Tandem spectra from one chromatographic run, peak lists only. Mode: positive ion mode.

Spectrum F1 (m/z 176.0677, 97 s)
(103.052, 10.4); (118.063, 2.9); (129.056, 3.0);
(130.064, 100.0); (131.067, 8.5); (158.060, 19.4)

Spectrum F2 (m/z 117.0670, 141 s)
(115.053, 100.0)

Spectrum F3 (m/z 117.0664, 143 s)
(114.047, 2.5); (115.053, 100.0)

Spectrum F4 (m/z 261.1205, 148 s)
(96.043, 4.3); (98.058, 30.2); (107.047, 100.0);
(108.050, 6.2); (113.069, 11.4); (119.047, 9.4);
(136.074, 78.1); (137.077, 4.6); (144.079, 3.5);
(147.043, 5.5); (153.063, 3.3); (154.072, 27.9);
(155.080, 19.5); (261.123, 9.0)

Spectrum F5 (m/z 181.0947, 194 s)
(97.968, 22.7); (98.057, 5.5); (101.948, 7.3);
(105.052, 4.2); (112.112, 5.6); (112.968, 5.7);
(113.032, 5.4); (114.089, 16.1); (115.053, 15.2);
(125.069, 100.0); (132.042, 4.5); (133.064, 6.3);
(153.100, 9.4); (181.097, 52.5)

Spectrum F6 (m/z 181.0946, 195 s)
(97.967, 18.1); (98.059, 8.6); (103.052, 5.1);
(109.081, 5.3); (112.110, 13.8); (114.044, 4.4);
(115.051, 9.8); (125.069, 100.0); (126.071, 8.0);
(126.964, 6.0); (128.057, 5.2); (153.064, 4.7);
(153.102, 13.3); (181.097, 67.6)

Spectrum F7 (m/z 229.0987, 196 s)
(98.058, 3.4); (125.069, 66.6); (126.072, 4.3);
(153.101, 11.6); (181.097, 100.0); (182.100, 12.2)

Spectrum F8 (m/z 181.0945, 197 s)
(97.967, 10.7); (98.058, 15.8); (102.929, 4.2);
(114.090, 2.7); (116.048, 2.8); (118.066, 3.2);
(120.077, 3.4); (125.070, 100.0); (126.072, 8.9);
(128.060, 4.0); (131.067, 3.4); (140.107, 3.7);
(153.101, 14.7); (181.097, 82.9)

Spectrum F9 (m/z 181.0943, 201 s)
(97.073, 4.0); (97.967, 6.5); (98.059, 7.0);
(101.948, 2.7); (112.109, 2.3); (113.036, 2.1);
(114.090, 2.1); (115.052, 2.5); (125.070, 100.0);
(126.070, 6.5); (140.045, 2.8); (153.100, 16.8);
(154.104, 3.0); (181.096, 74.7)

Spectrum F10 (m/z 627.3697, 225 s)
(169.134, 17.8); (183.149, 23.0); (197.128, 50.0);
(199.107, 17.2); (211.144, 27.6); (217.118, 72.2);
(294.181, 13.0); (310.211, 19.3); (312.191, 67.4);
(318.166, 36.6); (393.248, 13.8); (411.259, 77.7);
(412.262, 15.7); (627.372, 100.0)

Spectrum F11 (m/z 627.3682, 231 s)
(169.133, 21.7); (183.149, 26.7); (197.128, 40.1);
(211.144, 35.5); (217.118, 78.4); (294.180, 17.7);
(310.212, 20.8); (312.192, 39.8); (314.171, 14.6);
(318.167, 33.2); (393.249, 16.3); (411.260, 65.0);
(412.264, 14.6); (627.371, 100.0)

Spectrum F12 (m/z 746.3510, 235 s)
(129.101, 9.4); (147.112, 8.0); (217.133, 42.6);
(218.136, 7.7); (226.155, 13.6); (244.166, 75.6);
(245.169, 6.1); (259.073, 17.1); (328.132, 6.5);
(356.127, 7.7); (488.287, 11.7); (682.355, 42.5);
(683.356, 13.8); (746.354, 100.0)

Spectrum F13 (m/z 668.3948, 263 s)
(126.053, 12.1); (147.075, 9.8); (183.149, 42.8);
(211.144, 51.8); (244.129, 11.8); (248.123, 26.3);
(308.197, 26.1); (314.171, 10.4); (409.244, 10.3);
(421.280, 8.9); (458.261, 26.7); (555.313, 93.8);
(556.317, 24.6); (668.397, 100.0)

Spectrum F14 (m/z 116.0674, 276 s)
(95.047, 15.9); (95.061, 6.6); (102.044, 20.8);
(102.963, 3.0); (102.985, 2.1); (103.052, 100.0);
(103.088, 4.2); (104.056, 10.2); (105.042, 7.6)

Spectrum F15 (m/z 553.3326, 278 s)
(116.069, 11.0); (129.101, 13.8); (183.148, 19.6);
(211.144, 24.0); (212.102, 39.6); (213.123, 13.4);
(229.155, 95.5); (244.129, 13.1); (309.146, 11.8);
(325.186, 32.1); (343.197, 18.4); (344.181, 14.7);
(440.251, 24.1); (553.334, 100.0)

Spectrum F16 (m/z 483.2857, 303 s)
(183.149, 7.8); (211.144, 11.2); (215.139, 100.0);
(216.142, 10.4); (308.196, 5.0); (316.187, 8.0);
(367.216, 4.1); (409.243, 3.2); (415.743, 3.4);
(417.739, 7.3); (424.748, 3.2); (474.281, 8.8);
(474.782, 5.2); (483.287, 6.4)

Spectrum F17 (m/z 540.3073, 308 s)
(200.139, 50.3); (201.142, 5.4); (215.139, 100.0);
(216.142, 11.1); (228.134, 26.1); (308.196, 6.3);
(316.186, 10.7); (409.242, 4.2); (417.740, 12.6);
(418.240, 5.8); (426.745, 8.7); (427.246, 3.6);
(537.303, 5.2); (540.308, 4.7)

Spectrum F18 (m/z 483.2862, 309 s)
(183.149, 9.5); (211.144, 11.9); (215.139, 100.0);
(216.142, 10.8); (308.196, 4.9); (316.186, 8.0);
(367.216, 2.9); (376.221, 3.4); (417.739, 6.5);
(418.241, 3.0); (421.279, 2.8); (474.282, 11.4);
(474.781, 5.5); (483.287, 5.4)

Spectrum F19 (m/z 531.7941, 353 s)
(116.069, 42.4); (136.075, 9.7); (183.112, 12.0);
(183.149, 13.1); (211.108, 10.5); (215.139, 100.0);
(229.154, 57.4); (244.129, 21.9); (245.116, 13.4);
(326.209, 25.3); (417.740, 23.0); (418.240, 11.4);
(426.746, 24.9); (427.250, 9.1)

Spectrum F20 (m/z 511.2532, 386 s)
(116.069, 3.2); (130.064, 8.4); (227.118, 73.3);
(228.121, 11.4); (229.154, 16.5); (230.156, 2.3);
(255.112, 100.0); (256.115, 15.8); (283.107, 36.2);
(284.111, 5.4); (380.160, 4.6)

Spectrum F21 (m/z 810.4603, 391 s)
(215.139, 3.7); (229.155, 6.6); (244.129, 19.5);
(245.112, 3.9); (245.133, 4.3); (263.139, 10.9);
(326.209, 4.6); (360.192, 100.0); (361.195, 22.3);
(362.199, 3.6); (440.250, 6.7); (459.261, 4.8);
(791.446, 10.6); (810.455, 3.9)

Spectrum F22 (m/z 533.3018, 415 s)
(101.069, 4.9); (112.112, 4.2); (116.069, 8.5);
(211.180, 14.3); (229.157, 7.9); (239.176, 12.9);
(245.113, 100.0); (246.116, 12.7); (342.182, 13.6);
(427.271, 4.0); (455.266, 14.0); (456.273, 4.1);
(531.278, 8.4); (533.302, 5.7)

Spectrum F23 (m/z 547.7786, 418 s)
(100.109, 27.6); (102.035, 51.6); (116.069, 100.0);
(130.063, 23.4); (136.023, 15.2); (144.079, 38.3);
(159.092, 15.3); (174.035, 21.1); (183.148, 16.1);
(189.122, 17.2); (229.154, 52.8); (261.130, 13.1);
(324.119, 22.8); (439.726, 12.6)

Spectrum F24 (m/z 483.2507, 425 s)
(116.068, 40.7); (120.077, 36.2); (133.084, 100.0);
(144.076, 36.2); (146.093, 35.9); (177.110, 36.2);
(184.154, 32.4); (229.154, 67.9); (244.129, 64.2);
(341.141, 32.1); (344.178, 40.7); (441.299, 40.4);
(470.241, 34.5); (483.252, 37.9)

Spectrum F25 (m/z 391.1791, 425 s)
(100.111, 3.6); (110.069, 4.5); (116.070, 2.4);
(117.068, 2.9); (130.063, 2.7); (144.079, 100.0);
(145.084, 9.0); (149.021, 5.1); (159.091, 3.5);
(188.144, 3.5); (229.153, 2.9); (248.106, 30.9);
(249.110, 8.6); (391.180, 14.4)

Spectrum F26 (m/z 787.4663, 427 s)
(159.091, 66.7); (201.159, 10.8); (229.154, 32.3);
(270.123, 15.3); (288.135, 15.9); (328.223, 23.4);
(397.223, 13.9); (415.234, 10.5); (417.271, 13.2);
(472.256, 14.4); (581.344, 11.9); (599.356, 18.5);
(698.422, 24.1); (787.471, 100.0)

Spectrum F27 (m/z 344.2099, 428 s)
(105.068, 15.8); (117.068, 4.7); (144.080, 100.0);
(145.083, 10.3); (201.139, 81.5); (202.141, 10.4);
(232.112, 5.9); (344.212, 31.7)

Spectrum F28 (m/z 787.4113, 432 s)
(116.067, 15.1); (143.116, 16.6); (159.091, 54.7);
(183.149, 21.1); (227.175, 23.0); (229.155, 100.0);
(230.159, 19.7); (244.130, 36.7); (326.206, 24.6);
(328.223, 24.3); (355.175, 25.6); (360.189, 14.6);
(619.326, 18.6); (787.414, 93.1)

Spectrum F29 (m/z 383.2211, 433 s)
(97.074, 24.4); (98.059, 3.1); (105.068, 2.3);
(110.071, 2.2); (116.071, 2.2); (120.078, 7.3);
(128.104, 3.0); (144.079, 100.0); (145.082, 7.1);
(222.776, 2.6); (240.150, 44.5); (241.154, 5.9);
(259.118, 2.4); (383.222, 48.5)

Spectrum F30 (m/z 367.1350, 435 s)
(109.024, 1.0); (155.069, 1.1); (156.072, 1.1);
(195.063, 20.1); (196.065, 1.4); (281.099, 30.1);
(282.102, 3.7); (367.136, 100.0)

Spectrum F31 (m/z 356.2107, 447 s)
(105.068, 2.7); (116.068, 2.3); (117.067, 2.6);
(143.071, 4.1); (144.080, 100.0); (145.083, 6.1);
(198.128, 4.1); (213.138, 82.3); (214.141, 9.2);
(225.137, 8.2); (244.129, 2.3); (253.225, 2.5);
(356.212, 60.8)

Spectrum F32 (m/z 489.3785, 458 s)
(100.110, 100.0); (101.114, 6.0); (128.106, 2.2);
(144.080, 2.4); (213.196, 4.7); (241.190, 10.5);
(249.196, 13.7); (250.200, 3.3); (368.291, 39.0);
(369.293, 6.6)

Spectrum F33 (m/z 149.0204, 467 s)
(116.063, 9.9); (120.955, 5.3); (121.028, 86.6);
(121.039, 100.0); (128.961, 9.2); (133.963, 10.9);
(134.070, 12.3); (137.055, 10.6); (144.074, 12.3);
(145.087, 10.6); (149.020, 32.0)

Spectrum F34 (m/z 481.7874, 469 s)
(102.066, 60.2); (104.069, 36.1); (109.074, 41.6);
(133.084, 76.2); (153.048, 50.5); (173.119, 34.6);
(190.035, 28.6); (194.193, 45.7); (195.193, 32.0);
(229.153, 49.1); (230.112, 100.0); (253.225, 27.5);
(266.132, 34.6); (441.301, 37.5)

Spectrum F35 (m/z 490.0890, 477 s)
(105.069, 3.5); (116.069, 2.6); (116.079, 2.6);
(124.080, 3.3); (131.067, 2.6); (133.085, 10.1);
(144.080, 3.2); (157.084, 3.1); (195.111, 3.7);
(246.002, 2.4); (317.039, 100.0); (318.042, 14.5);
(319.036, 9.9); (490.089, 17.5)

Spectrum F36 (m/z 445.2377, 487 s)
(143.071, 2.2); (144.080, 100.0); (145.083, 9.1);
(159.092, 38.7); (160.095, 4.1); (302.165, 41.2);
(303.168, 8.2); (445.238, 45.7)

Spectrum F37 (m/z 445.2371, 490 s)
(144.080, 100.0); (145.083, 8.2); (159.092, 39.4);
(160.094, 3.8); (302.165, 47.8); (303.169, 11.8);
(445.238, 70.2)

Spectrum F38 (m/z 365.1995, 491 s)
(95.083, 9.4); (105.067, 100.0); (106.072, 9.7);
(116.072, 14.2); (120.078, 11.3); (121.099, 9.9);
(129.103, 13.0); (144.078, 19.6); (155.070, 10.2);
(174.125, 11.4); (226.159, 9.4); (261.141, 14.5);
(281.100, 10.2); (365.201, 69.1)

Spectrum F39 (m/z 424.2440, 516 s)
(107.084, 7.1); (109.099, 8.9); (144.081, 13.6);
(149.021, 6.2); (167.060, 9.6); (173.130, 8.5);
(185.071, 6.7); (252.231, 17.0); (280.144, 59.9);
(281.149, 10.1); (283.226, 100.0); (284.227, 22.7);
(284.258, 8.1); (308.138, 11.3)

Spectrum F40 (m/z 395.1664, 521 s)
(144.080, 4.1); (149.022, 1.6); (185.076, 2.0);
(195.063, 14.9); (209.075, 1.9); (223.093, 9.0);
(224.096, 2.8); (254.251, 1.4); (281.099, 17.4);
(282.107, 1.9); (300.124, 1.7); (309.131, 23.6);
(310.132, 2.3); (395.168, 100.0)

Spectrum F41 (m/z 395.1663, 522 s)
(97.062, 0.9); (109.023, 1.0); (144.080, 2.2);
(149.022, 0.9); (155.070, 1.7); (195.063, 10.3);
(196.064, 1.2); (223.094, 10.7); (224.097, 0.9);
(281.099, 11.0); (282.100, 1.5); (309.130, 20.7);
(310.134, 2.3); (395.167, 100.0)

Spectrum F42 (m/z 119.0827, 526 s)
(96.992, 10.9); (97.081, 14.3); (99.945, 17.3);
(102.045, 44.6); (103.053, 100.0); (104.060, 71.4);
(105.045, 6.5); (107.032, 5.1); (109.941, 15.6);
(115.052, 32.6); (117.068, 31.6); (119.085, 52.7)

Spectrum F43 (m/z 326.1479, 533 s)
(140.050, 3.3); (167.060, 100.0); (168.065, 10.5);
(185.071, 38.0); (186.074, 5.3); (195.055, 18.8);
(196.058, 3.8); (212.081, 8.6); (213.066, 12.6);
(214.068, 2.6); (224.083, 3.0); (280.144, 84.0);
(281.148, 12.2); (326.148, 11.2)

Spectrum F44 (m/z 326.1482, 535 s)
(140.049, 3.0); (144.080, 4.6); (167.060, 100.0);
(168.064, 8.1); (185.071, 31.6); (186.075, 6.1);
(194.070, 5.1); (195.055, 23.7); (196.056, 5.9);
(212.083, 5.4); (213.066, 18.2); (280.144, 86.9);
(281.147, 15.5); (326.148, 15.0)

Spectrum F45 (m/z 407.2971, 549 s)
(105.068, 13.7); (137.067, 7.7); (144.078, 22.8);
(151.095, 6.7); (179.090, 27.1); (180.072, 8.6);
(234.122, 6.2); (296.261, 6.2); (316.119, 17.6);
(347.266, 61.2); (375.272, 7.6); (389.289, 25.3);
(390.274, 17.1); (407.299, 100.0)

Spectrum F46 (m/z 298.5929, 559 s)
(105.068, 9.8); (115.053, 3.0); (117.067, 6.4);
(120.043, 3.1); (139.031, 3.1); (143.073, 5.4);
(144.080, 100.0); (145.083, 8.6); (178.032, 2.8);
(190.031, 15.2); (191.035, 3.1); (220.090, 3.8);
(256.055, 3.5); (282.278, 13.7)

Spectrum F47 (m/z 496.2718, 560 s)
(105.068, 4.5); (144.079, 53.7); (145.083, 6.5);
(353.201, 100.0); (354.204, 26.4); (355.206, 4.8);
(496.274, 64.2)

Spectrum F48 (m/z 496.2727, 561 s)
(105.069, 4.2); (144.080, 51.3); (145.082, 3.9);
(353.201, 100.0); (354.204, 26.0); (355.207, 4.0);
(496.273, 78.1)

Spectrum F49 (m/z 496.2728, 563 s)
(105.068, 3.6); (133.084, 2.0); (144.079, 40.7);
(145.084, 3.3); (353.201, 100.0); (354.203, 19.3);
(355.207, 3.3); (496.274, 77.5)

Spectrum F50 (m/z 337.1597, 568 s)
(95.083, 4.2); (97.062, 3.3); (105.066, 4.4);
(115.075, 3.0); (116.074, 3.1); (130.066, 2.5);
(130.998, 2.4); (144.080, 2.9); (184.204, 2.7);
(200.201, 3.9); (223.093, 3.8); (225.099, 2.6);
(292.171, 2.6); (337.162, 100.0)

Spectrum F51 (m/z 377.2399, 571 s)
(98.093, 2.9); (110.020, 6.0); (141.119, 2.7);
(144.082, 2.9); (155.042, 76.9); (156.045, 5.0);
(164.004, 2.4); (203.861, 3.0); (244.200, 4.2);
(245.032, 3.2); (288.223, 2.5); (360.213, 20.8);
(361.211, 4.1); (377.241, 100.0)

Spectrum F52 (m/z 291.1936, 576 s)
(105.067, 3.8); (131.085, 2.2); (144.080, 5.5);
(159.116, 2.1); (191.107, 3.1); (203.106, 4.9);
(217.120, 2.6); (217.158, 3.5); (219.139, 4.7);
(233.153, 19.4); (234.152, 3.6); (249.184, 100.0);
(250.188, 19.8); (291.194, 10.3)

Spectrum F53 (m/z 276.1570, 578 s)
(95.083, 11.0); (105.070, 17.7); (106.062, 14.7);
(109.102, 11.8); (130.063, 12.3); (161.132, 8.2);
(192.091, 8.8); (201.047, 12.5); (202.122, 15.2);
(203.129, 8.2); (220.095, 10.8); (260.127, 22.7);
(261.134, 20.7); (276.157, 100.0)

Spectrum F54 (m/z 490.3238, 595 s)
(107.965, 0.9); (119.084, 1.5); (154.083, 1.7);
(185.078, 1.1); (278.173, 10.0); (279.175, 1.0);
(345.251, 3.3); (346.254, 1.3); (357.147, 1.2);
(391.256, 29.8); (392.259, 6.0); (441.353, 1.1);
(446.331, 0.9); (490.325, 100.0)

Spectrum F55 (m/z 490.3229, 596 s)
(119.084, 0.8); (154.083, 1.2); (210.185, 0.8);
(260.165, 0.9); (278.171, 7.2); (279.177, 0.7);
(345.250, 2.9); (370.276, 0.6); (390.271, 0.7);
(391.256, 29.5); (392.260, 6.2); (393.264, 1.2);
(441.355, 1.0); (490.324, 100.0)

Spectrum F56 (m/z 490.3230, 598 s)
(119.084, 0.9); (120.963, 1.3); (154.082, 2.4);
(164.008, 1.3); (278.172, 5.1); (325.274, 2.5);
(345.247, 1.7); (391.255, 28.4); (392.259, 4.1);
(441.351, 1.6); (445.233, 1.7); (469.348, 1.1);
(488.275, 1.7); (490.324, 100.0)

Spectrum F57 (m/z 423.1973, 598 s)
(115.074, 2.0); (144.080, 1.5); (149.024, 6.3);
(195.061, 5.8); (223.094, 28.6); (224.098, 3.0);
(251.126, 4.9); (309.130, 14.3); (310.131, 2.3);
(312.290, 11.9); (312.336, 1.8); (337.162, 12.2);
(338.167, 2.7); (423.199, 100.0)

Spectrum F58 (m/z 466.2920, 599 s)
(125.094, 11.9); (154.157, 6.4); (210.184, 18.3);
(228.194, 10.2); (231.171, 12.0); (238.179, 17.0);
(253.229, 8.6); (256.190, 8.8); (299.232, 5.6);
(325.274, 100.0); (326.276, 13.0); (327.267, 8.4);
(440.346, 21.2); (441.347, 6.0)

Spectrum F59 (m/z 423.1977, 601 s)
(115.074, 1.6); (149.022, 3.7); (150.025, 1.8);
(183.100, 1.5); (195.061, 6.3); (223.094, 13.6);
(251.124, 3.1); (309.131, 18.0); (310.135, 3.5);
(312.290, 11.2); (313.293, 1.6); (337.161, 12.1);
(338.164, 2.1); (423.198, 100.0)

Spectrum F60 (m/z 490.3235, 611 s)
(154.081, 1.8); (195.001, 1.4); (306.204, 6.2);
(325.276, 2.6); (373.283, 6.5); (401.278, 1.1);
(419.288, 24.4); (420.291, 5.4); (427.222, 1.4);
(441.351, 1.4); (445.232, 10.7); (446.235, 2.1);
(488.274, 2.7); (490.324, 100.0)

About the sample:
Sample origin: Xenorhabdus
MS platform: impact
Preparation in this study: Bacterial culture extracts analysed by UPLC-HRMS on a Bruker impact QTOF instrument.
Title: Xenorhabdus Photorhabdus GoetheUni
Tags: Xenorhabdus, Photorhabus
Repository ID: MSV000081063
